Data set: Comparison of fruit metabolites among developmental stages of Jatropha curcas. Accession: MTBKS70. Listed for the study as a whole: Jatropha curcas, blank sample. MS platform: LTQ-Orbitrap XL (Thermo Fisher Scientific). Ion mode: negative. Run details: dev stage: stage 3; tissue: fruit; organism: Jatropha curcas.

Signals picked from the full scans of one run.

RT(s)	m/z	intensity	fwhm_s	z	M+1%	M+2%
1283	1397.067	2.3e5	14	2	116	-
1283	1030.063	1.3e5	29	-	-	-
1283	1272.751	9.7e4	9	-	-	-
1283	1337.631	7.4e4	25	-	-	-
1284	853.091	1.8e5	9	-	-	-
1284	940.050	1.5e5	30	-	-	-
1284	1132.617	1.5e5	34	-	-	-
1284	1124.114	9.8e4	23	-	-	-
1284	968.033	8.5e4	14	-	-	-
1284	1305.097	7.9e4	29	3	173	-
1284	465.008	7.9e4	20	-	-	-
1284	1453.798	7.6e4	7	-	-	-
1286	1212.123	5.6e5	9	2	133	-
1286	511.108	2.3e5	11	-	-	-
1286	1203.116	2.1e5	11	2	135	-
1286	838.212	1.4e5	11	1	62	-
1286	925.094	1.3e5	27	-	-	-
1286	1194.113	1.1e5	7	2	95	-
1286	709.072	1.1e5	11	-	-	-
1286	953.067	1.1e5	23	-	-	-
1286	1457.178	9.2e4	7	1	53	-
1286	1447.794	8.6e4	7	-	-	-
1286	525.079	7.7e4	11	-	-	-
1286	1427.107	7.0e4	14	-	-	-
1286	1454.466	6.7e4	7	-	-	-
1288	1003.044	3.9e5	41	1	38	30
1288	950.563	2.4e5	38	-	-	-
1288	967.111	1.8e5	36	1	54	-
1288	983.101	1.8e5	11	-	-	-
1288	966.999	9.8e4	7	-	-	-
1288	949.009	8.9e4	41	-	-	-
1288	1356.102	7.5e4	7	-	-	-
1288	583.542	7.0e4	18	-	-	-
1288	1031.066	7.0e4	36	-	-	-
1290	465.103	4.3e5	11	1	21	-
1290	1187.037	2.2e5	41	1	56	60
1290	940.553	1.1e5	11	-	-	-
1290	1133.619	1.1e5	21	-	-	-
1290	985.557	8.0e4	18	-	-	-
1290	1240.630	8.0e4	11	2	136	-
